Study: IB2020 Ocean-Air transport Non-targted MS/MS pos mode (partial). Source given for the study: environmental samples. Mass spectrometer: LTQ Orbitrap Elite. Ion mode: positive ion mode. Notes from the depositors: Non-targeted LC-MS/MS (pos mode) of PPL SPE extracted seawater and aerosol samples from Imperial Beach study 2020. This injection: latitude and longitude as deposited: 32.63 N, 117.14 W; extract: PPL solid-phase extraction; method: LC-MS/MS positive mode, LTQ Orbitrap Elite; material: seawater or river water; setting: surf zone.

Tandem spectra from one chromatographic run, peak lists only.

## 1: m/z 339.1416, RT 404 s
high (>40%): 339.141. low (<10%): 173.096; 205.087; 207.102; 219.100; 247.094; 251.144; 261.112; 265.071; 265.122; 279.100; 279.143; 293.155; 307.085; 311.130; 311.165; 311.201; 321.182.

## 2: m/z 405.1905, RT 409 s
high (>40%): 405.192. low (<10%): 253.122; 285.147; 299.127; 299.163; 313.143; 327.158; 331.153; 341.173; 345.133; 345.169; 355.152; 359.186; 361.160; 369.169; 373.126; 373.165; 387.178.

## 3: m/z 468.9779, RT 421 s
high (>40%): 468.977. mid (10-40%): 174.067. low (<10%): 169.013; 175.075; 186.015; 300.971; 324.063; 326.951; 327.051; 342.073.

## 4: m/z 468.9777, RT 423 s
high (>40%): 468.976. mid (10-40%): 174.067. low (<10%): 169.013; 175.075; 186.015; 219.137; 300.971; 324.062; 326.950; 327.049; 342.072; 395.156.

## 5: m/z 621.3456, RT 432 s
high (>40%): 621.350. mid (10-40%): 149.059. low (<10%): 109.101; 121.027; 160.907; 168.980; 175.111; 182.875; 184.072; 223.094; 230.782; 335.681; 346.802; 367.153; 513.885; 559.412; 577.968; 605.657.

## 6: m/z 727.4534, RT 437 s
high (>40%): 727.450. mid (10-40%): 709.439; 710.441. low (<10%): 110.108; 163.204; 174.090; 212.164; 439.258; 506.589; 519.337; 664.313; 666.866; 666.982; 680.133; 691.422; 692.433; 711.434; 724.109.

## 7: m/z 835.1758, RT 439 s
high (>40%): 427.083; 431.078; 557.109; 561.106. mid (10-40%): 283.041; 297.056; 301.051; 413.066; 687.135; 835.170. low (<10%): 187.226; 351.957; 368.340; 455.725; 543.090; 545.558; 561.599; 691.128.

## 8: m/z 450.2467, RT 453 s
high (>40%): 450.247. low (<10%): 59.023; 60.073; 80.100; 81.068; 116.070; 126.127; 143.117; 186.122; 186.136; 186.852; 217.121; 239.758; 276.159; 321.166; 386.197; 390.196; 418.184.

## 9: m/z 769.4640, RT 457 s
high (>40%): 709.437; 769.461. mid (10-40%): 691.421. low (<10%): 50.903; 81.015; 94.047; 111.848; 122.068; 132.847; 152.017; 172.207; 183.891; 296.855; 353.140; 450.181; 592.219; 660.391; 716.514.

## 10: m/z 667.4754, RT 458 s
high (>40%): 667.472. low (<10%): 209.078; 463.374; 464.376; 553.406; 649.461; 650.465.

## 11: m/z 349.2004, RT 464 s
high (>40%): 229.122; 243.137; 257.117; 271.133; 271.169; 275.146; 285.181; 289.107; 289.142; 289.179; 303.159; 317.134; 317.173; 331.155; 331.191. mid (10-40%): 219.101; 231.138; 243.101.

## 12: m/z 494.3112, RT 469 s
high (>40%): 476.299; 494.306. mid (10-40%): 116.070; 248.164. low (<10%): 84.044; 142.086; 156.101; 195.101; 241.141; 344.156; 347.221; 438.202; 444.270; 462.280.

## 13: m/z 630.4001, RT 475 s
high (>40%): 598.371. mid (10-40%): 172.060; 190.070; 225.185. low (<10%): 61.028; 89.059; 105.069; 107.085; 119.085; 131.070; 149.095; 159.117; 169.100; 171.116; 353.247; 466.861; 530.307; 580.351.

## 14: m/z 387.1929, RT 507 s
high (>40%): 331.130. mid (10-40%): 175.015; 275.067. low (<10%): 83.049; 101.060; 231.078; 267.137; 281.154; 309.149; 327.159; 327.195; 341.211; 343.187; 355.153; 355.190; 369.168; 369.204; 369.244.

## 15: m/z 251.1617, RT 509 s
high (>40%): 251.161. low (<10%): 191.106; 191.143; 219.101; 219.137; 223.113; 233.115.

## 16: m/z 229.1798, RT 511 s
high (>40%): 169.102; 173.096; 183.117; 187.112; 201.090; 201.127; 211.111. mid (10-40%): 155.086; 157.101; 159.081; 159.117; 169.065; 173.133; 185.132; 187.076; 197.096; 211.076; 211.149.

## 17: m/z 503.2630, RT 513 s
high (>40%): 89.059; 95.085; 109.101; 121.101; 131.085; 133.085; 135.080; 147.080; 161.096; 173.095; 177.091; 179.105; 215.106; 231.136; 247.168; 255.137; 443.238; 459.234.

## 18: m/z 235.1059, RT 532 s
high (>40%): 151.039; 235.106. mid (10-40%): 111.053. low (<10%): 152.042.

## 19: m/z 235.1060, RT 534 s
high (>40%): 151.039; 235.106. mid (10-40%): 111.053. low (<10%): 152.042.

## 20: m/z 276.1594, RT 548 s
high (>40%): 276.158. low (<10%): 220.097.

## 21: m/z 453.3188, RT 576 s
high (>40%): 453.316. low (<10%): 95.085; 109.101; 123.080; 141.091; 147.080; 147.117; 159.117; 163.112; 171.116; 173.097; 175.112; 213.127; 297.183; 311.163; 393.242; 417.269; 435.290.

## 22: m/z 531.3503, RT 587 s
high (>40%): 531.348. low (<10%): 530.442.

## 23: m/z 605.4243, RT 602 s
high (>40%): 605.423. low (<10%): 81.070; 112.002; 117.926; 133.101; 184.075; 226.251; 257.240; 341.046; 354.369; 429.744; 457.456; 471.954; 480.129; 569.307; 573.288; 601.763.

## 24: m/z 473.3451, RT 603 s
high (>40%): 473.343. mid (10-40%): 473.285.

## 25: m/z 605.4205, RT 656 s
high (>40%): 545.253. mid (10-40%): 546.256; 573.248. low (<10%): 459.216; 513.227; 574.251.

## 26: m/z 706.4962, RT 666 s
high (>40%): 495.263; 551.326. mid (10-40%): 607.389. low (<10%): 68.884; 118.119; 160.082; 163.197; 170.029; 174.870; 212.038; 218.121; 223.076; 274.071; 321.216; 428.204; 439.198; 562.721; 663.444.

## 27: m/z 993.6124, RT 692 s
high (>40%): 993.608. mid (10-40%): 313.235; 481.275; 535.321; 681.380. low (<10%): 77.931; 100.855; 129.054; 167.015; 201.111; 346.238; 406.674; 418.713; 536.321; 682.385; 735.413; 736.413; 924.378.

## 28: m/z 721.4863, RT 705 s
high (>40%): 397.274; 469.275; 493.275; 721.486. mid (10-40%): 467.260; 495.293. low (<10%): 91.039; 94.094; 148.197; 199.062; 203.053; 211.206; 243.083; 285.243; 309.245; 322.402; 638.798; 651.992.

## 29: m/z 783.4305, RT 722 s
high (>40%): 555.219; 783.426. mid (10-40%): 556.222. low (<10%): 270.985; 273.179; 329.025.

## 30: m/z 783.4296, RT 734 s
high (>40%): 555.219; 783.426. mid (10-40%): 270.985; 556.222. low (<10%): 273.179; 288.995; 329.027; 557.219.
